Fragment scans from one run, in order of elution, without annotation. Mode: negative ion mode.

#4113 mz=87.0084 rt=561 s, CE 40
<pre>
(62.127,5)
(62.760,5)
(68.764,5)
(70.770,5)
(87.008,100)
</pre>

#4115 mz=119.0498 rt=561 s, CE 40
<pre>
(61.988,6)
(92.082,6)
(94.040,3)
(99.026,3)
(119.050,100)
</pre>

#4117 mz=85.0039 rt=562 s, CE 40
<pre>
(50.076,2)
(57.993,3)
(85.004,100)
</pre>

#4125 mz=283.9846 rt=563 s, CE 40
<pre>
(60.087,2)
(79.957,5)
(92.084,3)
(119.050,100)
(122.110,2)
(199.007,31)
(227.056,2)
(262.836,3)
</pre>

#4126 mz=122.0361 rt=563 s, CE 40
<pre>
(61.988,56)
(92.082,100)
(92.086,52)
(122.036,65)
</pre>

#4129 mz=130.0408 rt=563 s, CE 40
<pre>
(61.988,100)
(65.620,11)
(89.015,15)
(130.041,67)
</pre>

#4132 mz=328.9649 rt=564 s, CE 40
<pre>
(79.957,6)
(92.082,3)
(92.088,1)
(119.050,100)
(199.008,27)
(221.013,4)
(249.009,2)
(299.930,1)
</pre>

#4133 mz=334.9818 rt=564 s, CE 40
<pre>
(79.957,10)
(119.050,100)
(161.869,1)
(163.803,2)
(199.007,61)
(240.995,3)
</pre>

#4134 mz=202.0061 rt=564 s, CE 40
<pre>
(81.953,4)
(119.050,100)
(120.054,36)
(121.029,3)
(121.057,8)
(202.007,4)
</pre>

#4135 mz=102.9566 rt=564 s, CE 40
<pre>
(57.862,10)
(58.783,10)
(59.013,100)
(66.045,10)
(68.224,10)
(75.008,15)
(78.126,11)
</pre>

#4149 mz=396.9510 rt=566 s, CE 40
<pre>
(92.085,27)
(119.051,100)
(184.032,23)
(230.830,23)
(348.273,31)
</pre>

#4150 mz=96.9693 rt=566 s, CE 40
<pre>
(78.959,100)
(96.969,15)
</pre>

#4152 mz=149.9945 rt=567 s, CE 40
<pre>
(65.483,62)
(93.035,100)
(118.811,68)
(136.989,58)
</pre>

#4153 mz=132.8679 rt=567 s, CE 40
<pre>
(68.995,3)
(96.969,3)
(132.868,100)
</pre>

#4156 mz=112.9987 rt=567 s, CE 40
<pre>
(68.995,100)
(84.990,2)
</pre>

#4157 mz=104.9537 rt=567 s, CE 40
<pre>
(58.283,90)
(64.859,75)
(65.051,94)
(99.819,100)
</pre>

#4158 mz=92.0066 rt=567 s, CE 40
<pre>
(65.014,100)
</pre>

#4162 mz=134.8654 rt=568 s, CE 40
<pre>
(92.081,4)
(92.087,3)
(106.951,2)
(108.110,2)
(108.929,2)
(117.857,1)
(134.866,100)
</pre>

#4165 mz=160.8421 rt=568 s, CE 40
<pre>
(56.074,6)
(59.013,11)
(72.970,5)
(73.029,24)
(104.986,11)
(107.041,5)
(131.985,6)
(132.981,12)
(160.843,100)
</pre>

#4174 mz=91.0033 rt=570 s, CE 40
<pre>
(50.783,73)
(53.664,84)
(57.684,80)
(57.713,79)
(61.701,85)
(69.361,100)
(87.587,84)
(88.914,72)
</pre>

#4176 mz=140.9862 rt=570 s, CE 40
<pre>
(55.857,43)
(89.697,43)
(92.085,100)
(124.502,48)
(135.748,42)
</pre>

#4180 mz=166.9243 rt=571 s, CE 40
<pre>
(53.044,4)
(92.083,10)
(110.934,26)
(138.930,100)
(166.924,5)
</pre>

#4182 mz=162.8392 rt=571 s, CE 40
<pre>
(82.040,7)
(92.081,6)
(92.086,8)
(118.993,75)
(121.052,11)
(139.931,6)
(162.839,100)
</pre>

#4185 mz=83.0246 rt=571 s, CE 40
<pre>
(66.959,1)
(68.001,1)
(83.025,100)
</pre>

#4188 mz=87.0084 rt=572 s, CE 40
<pre>
(52.160,5)
(74.030,6)
(87.008,100)
</pre>

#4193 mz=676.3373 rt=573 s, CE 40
<pre>
(79.957,29)
(80.965,5)
(106.981,7)
(107.966,6)
(124.008,25)
(193.025,7)
(225.003,5)
(245.154,7)
(346.884,7)
(465.417,7)
(514.284,24)
(584.328,7)
(676.335,100)
</pre>

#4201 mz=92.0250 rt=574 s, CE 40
<pre>
(65.014,100)
(66.411,1)
(78.418,1)
(92.025,37)
</pre>

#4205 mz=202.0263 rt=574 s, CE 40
<pre>
(79.957,32)
(80.965,4)
(84.002,2)
(92.085,3)
(106.042,11)
(121.030,3)
(121.066,100)
(122.069,32)
(160.939,2)
(170.804,2)
(202.027,11)
</pre>

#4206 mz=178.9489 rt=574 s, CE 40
<pre>
(59.013,53)
(71.013,15)
(84.990,12)
(122.959,86)
(134.988,11)
(150.100,10)
(150.954,100)
</pre>

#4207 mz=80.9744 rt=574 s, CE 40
<pre>
(53.519,87)
(55.034,95)
(62.725,100)
</pre>

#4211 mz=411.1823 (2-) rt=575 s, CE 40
<pre>
(68.007,47)
(85.029,100)
(92.085,79)
(98.835,44)
(114.763,47)
(129.819,54)
(168.395,51)
(191.680,47)
(238.438,55)
(243.075,49)
(252.055,50)
(339.028,52)
(394.037,50)
(579.639,56)
</pre>

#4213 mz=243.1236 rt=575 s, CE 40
<pre>
(118.966,45)
(146.961,100)
(147.965,1)
(174.956,34)
(200.973,1)
(201.968,1)
(207.103,2)
(225.114,5)
(243.124,6)
</pre>

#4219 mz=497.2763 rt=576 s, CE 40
<pre>
(75.919,85)
(95.042,76)
(294.679,91)
(325.979,76)
(399.387,82)
(497.274,100)
</pre>

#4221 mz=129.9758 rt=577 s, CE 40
<pre>
(58.888,2)
(61.988,100)
(65.014,9)
(72.875,2)
(89.014,3)
(92.085,4)
</pre>

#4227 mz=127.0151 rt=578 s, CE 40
<pre>
(82.946,98)
(82.989,61)
(85.040,100)
(90.979,58)
(92.084,61)
(127.014,80)
</pre>

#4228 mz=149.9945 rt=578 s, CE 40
<pre>
(55.018,8)
(75.963,8)
(82.954,12)
(92.086,19)
(106.066,100)
</pre>

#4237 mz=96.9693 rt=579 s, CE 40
<pre>
(78.959,100)
(96.969,17)
</pre>

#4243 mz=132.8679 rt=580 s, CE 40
<pre>
(53.950,2)
(96.969,5)
(108.059,2)
(132.868,100)
</pre>

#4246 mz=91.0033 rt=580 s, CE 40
<pre>
(63.039,97)
(65.466,100)
</pre>

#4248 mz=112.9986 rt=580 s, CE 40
<pre>
(68.995,100)
(84.990,2)
</pre>

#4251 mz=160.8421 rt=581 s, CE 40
<pre>
(59.013,14)
(71.013,8)
(73.029,11)
(86.005,6)
(92.084,7)
(104.986,12)
(132.981,8)
(160.842,100)
</pre>

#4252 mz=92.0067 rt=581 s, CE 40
<pre>
(50.003,2)
(64.006,2)
(65.014,100)
</pre>

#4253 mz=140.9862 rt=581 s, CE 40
<pre>
(83.025,87)
(92.082,100)
(92.087,65)
(131.001,66)
(138.069,69)
</pre>

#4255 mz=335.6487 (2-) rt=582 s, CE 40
<pre>
(54.285,94)
(62.052,95)
(71.608,90)
(72.106,85)
(83.776,96)
(92.083,89)
(107.187,89)
(135.435,92)
(147.558,82)
(292.533,100)
(294.708,95)
(375.399,98)
(619.547,98)
(635.255,96)
</pre>

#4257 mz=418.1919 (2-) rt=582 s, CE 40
<pre>
(59.013,12)
(61.544,12)
(72.993,16)
(75.008,17)
(79.327,11)
(85.029,100)
(92.085,20)
(105.685,13)
(113.024,95)
(177.768,12)
(396.340,13)
(541.007,15)
</pre>

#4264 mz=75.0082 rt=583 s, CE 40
<pre>
(53.063,3)
(61.615,3)
(62.920,3)
(69.926,3)
(75.008,100)
</pre>

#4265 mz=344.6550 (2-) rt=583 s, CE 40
<pre>
(56.717,74)
(57.277,72)
(75.008,90)
(115.058,66)
(130.216,68)
(184.032,76)
(225.654,74)
(351.389,83)
(380.289,100)
</pre>

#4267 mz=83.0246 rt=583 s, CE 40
<pre>
(68.001,2)
(83.025,100)
</pre>

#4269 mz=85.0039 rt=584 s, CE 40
<pre>
(54.969,1)
(57.993,6)
(85.004,100)
</pre>

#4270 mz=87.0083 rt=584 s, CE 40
<pre>
(58.355,4)
(73.666,5)
(75.410,4)
(75.525,4)
(75.754,4)
(87.008,100)
</pre>

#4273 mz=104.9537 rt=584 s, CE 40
<pre>
(54.011,67)
(76.959,100)
(78.942,68)
</pre>

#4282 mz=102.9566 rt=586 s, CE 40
<pre>
(57.034,8)
(59.013,100)
(61.988,8)
(74.962,35)
(83.001,7)
(87.925,8)
</pre>

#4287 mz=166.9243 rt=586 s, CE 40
<pre>
(92.083,6)
(110.934,39)
(112.018,6)
(138.930,100)
(166.925,8)
</pre>

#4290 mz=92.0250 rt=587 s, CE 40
<pre>
(56.049,1)
(63.018,1)
(65.014,100)
(88.120,1)
(92.025,51)
</pre>

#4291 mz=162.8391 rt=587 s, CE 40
<pre>
(82.040,6)
(118.993,50)
(121.052,21)
(162.839,100)
</pre>

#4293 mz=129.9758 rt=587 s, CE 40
<pre>
(61.988,100)
(65.014,3)
(89.873,2)
</pre>

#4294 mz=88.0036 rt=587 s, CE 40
<pre>
(60.992,93)
(63.993,13)
(88.004,100)
</pre>

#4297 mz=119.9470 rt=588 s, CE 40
<pre>
(61.988,100)
(65.014,4)
(92.084,3)
</pre>

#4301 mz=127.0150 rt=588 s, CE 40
<pre>
(82.946,100)
(82.989,80)
</pre>

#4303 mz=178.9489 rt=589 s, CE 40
<pre>
(59.013,49)
(71.013,45)
(117.102,9)
(121.029,9)
(122.959,100)
(126.113,9)
(150.954,85)
</pre>

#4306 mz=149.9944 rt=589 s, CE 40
<pre>
(82.041,53)
(82.954,90)
(83.025,75)
(92.084,100)
(149.994,57)
</pre>

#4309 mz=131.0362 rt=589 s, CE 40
<pre>
(61.988,100)
(65.014,39)
(85.066,20)
(89.014,33)
(90.010,13)
(126.100,8)
(131.037,45)
</pre>

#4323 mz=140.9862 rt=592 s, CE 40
<pre>
(82.954,28)
(83.025,29)
(97.060,100)
(98.024,35)
</pre>

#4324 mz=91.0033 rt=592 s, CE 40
<pre>
(60.092,87)
(65.014,100)
</pre>

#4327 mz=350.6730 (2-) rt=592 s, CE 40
<pre>
(51.186,82)
(54.594,76)
(75.008,98)
(77.888,82)
(149.892,94)
(227.590,89)
(245.889,89)
(406.673,100)
</pre>

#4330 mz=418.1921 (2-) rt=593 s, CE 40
<pre>
(60.303,32)
(64.424,31)
(71.013,63)
(75.009,37)
(85.029,44)
(92.083,100)
(113.024,50)
(134.127,33)
(134.742,35)
(177.029,38)
(190.157,36)
(230.679,41)
(294.742,43)
(665.350,40)
</pre>

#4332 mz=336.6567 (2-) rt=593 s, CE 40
<pre>
(75.008,73)
(77.459,19)
(79.957,25)
(85.029,28)
(92.083,20)
(93.206,15)
(101.425,17)
(102.587,15)
(336.658,66)
(397.694,23)
(411.806,19)
(481.088,19)
(498.291,100)
(499.293,29)
</pre>

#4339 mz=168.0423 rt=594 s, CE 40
<pre>
(61.988,86)
(110.934,72)
(112.930,70)
(138.931,71)
(140.047,100)
(143.993,61)
(168.043,76)
</pre>

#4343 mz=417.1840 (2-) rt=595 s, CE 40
<pre>
(59.013,20)
(69.631,7)
(71.013,65)
(72.993,22)
(75.008,43)
(85.029,100)
(87.009,9)
(95.013,10)
(113.025,87)
(115.004,13)
(157.975,7)
(175.025,21)
(659.345,31)
(660.356,7)
</pre>

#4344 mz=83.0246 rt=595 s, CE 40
<pre>
(68.001,1)
(83.025,100)
</pre>

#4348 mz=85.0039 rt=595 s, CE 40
<pre>
(57.993,7)
(85.004,100)
</pre>

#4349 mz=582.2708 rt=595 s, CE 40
<pre>
(54.918,7)
(79.957,12)
(92.084,38)
(124.008,7)
(201.157,7)
(245.870,7)
(302.988,7)
(503.779,7)
(514.284,100)
(544.919,7)
</pre>

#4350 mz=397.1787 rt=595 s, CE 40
<pre>
(74.952,61)
(92.085,100)
(137.157,57)
(154.991,59)
(233.886,64)
(376.762,67)
</pre>

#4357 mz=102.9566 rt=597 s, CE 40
<pre>
(59.013,100)
(63.892,7)
(74.961,15)
(102.957,10)
</pre>

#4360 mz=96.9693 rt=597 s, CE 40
<pre>
(78.959,100)
(92.085,1)
(96.969,16)
</pre>

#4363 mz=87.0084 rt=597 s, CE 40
<pre>
(65.489,5)
(73.203,6)
(75.075,6)
(80.349,5)
(87.008,100)
</pre>

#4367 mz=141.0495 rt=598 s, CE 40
<pre>
(96.053,2)
(97.060,100)
(98.063,1)
(141.050,28)
</pre>

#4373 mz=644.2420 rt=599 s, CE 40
<pre>
(92.084,20)
(106.959,11)
(106.980,20)
(124.007,13)
(342.658,10)
(375.048,12)
(407.472,13)
(532.211,13)
(534.220,100)
(541.688,13)
(552.235,72)
(571.444,13)
(598.239,87)
</pre>

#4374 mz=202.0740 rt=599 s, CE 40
<pre>
(92.084,100)
(128.888,63)
(136.131,57)
(185.186,61)
</pre>

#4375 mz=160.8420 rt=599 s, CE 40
<pre>
(59.013,3)
(61.910,2)
(65.014,2)
(71.013,3)
(73.029,9)
(121.028,2)
(132.981,2)
(134.036,3)
(156.099,2)
(160.842,100)
</pre>

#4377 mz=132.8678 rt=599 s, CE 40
<pre>
(57.001,2)
(65.014,3)
(67.030,2)
(68.995,2)
(78.959,2)
(91.030,4)
(96.884,2)
(96.969,2)
(105.046,2)
(106.041,4)
(132.868,100)
</pre>

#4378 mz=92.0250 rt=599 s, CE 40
<pre>
(50.003,2)
(65.014,100)
(65.998,2)
(92.025,36)
</pre>

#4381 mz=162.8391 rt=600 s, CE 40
<pre>
(93.034,3)
(118.993,3)
(119.050,100)
(121.052,1)
(162.839,23)
</pre>

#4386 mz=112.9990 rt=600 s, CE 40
<pre>
(68.995,100)
</pre>

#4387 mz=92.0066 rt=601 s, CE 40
<pre>
(50.003,1)
(65.014,100)
</pre>

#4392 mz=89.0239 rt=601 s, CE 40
<pre>
(59.013,10)
(60.992,100)
(87.008,2)
(89.024,83)
</pre>

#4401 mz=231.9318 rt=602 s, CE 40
<pre>
(60.970,5)
(92.084,7)
(95.016,6)
(103.059,100)
(136.932,9)
</pre>

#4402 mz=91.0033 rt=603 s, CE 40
<pre>
(52.284,68)
(54.611,66)
(65.014,100)
</pre>

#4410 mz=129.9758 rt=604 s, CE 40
<pre>
(52.949,3)
(61.988,100)
(65.014,10)
(89.015,4)
(92.083,4)
</pre>

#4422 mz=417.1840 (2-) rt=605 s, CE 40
<pre>
(59.013,13)
(71.013,69)
(72.993,21)
(75.009,65)
(85.029,100)
(92.084,92)
(95.014,15)
(113.025,65)
(122.838,13)
(144.295,12)
(343.949,11)
(531.100,12)
(597.677,14)
(659.345,19)
</pre>

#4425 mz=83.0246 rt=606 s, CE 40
<pre>
(68.001,2)
(83.025,100)
</pre>

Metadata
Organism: Canis lupus familiaris
Instrument: Thermo Q Exactive Orbitrap
Preparation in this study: Serum (100 µL) precipitated with 8:1:1 acetonitrile:methanol:acetone, dried, reconstituted in 0.1% formic acid; reversed-phase C18-PFP UHPLC, Q Exactive Orbitrap, positive and negative ESI separate injections.
Material: serum
Run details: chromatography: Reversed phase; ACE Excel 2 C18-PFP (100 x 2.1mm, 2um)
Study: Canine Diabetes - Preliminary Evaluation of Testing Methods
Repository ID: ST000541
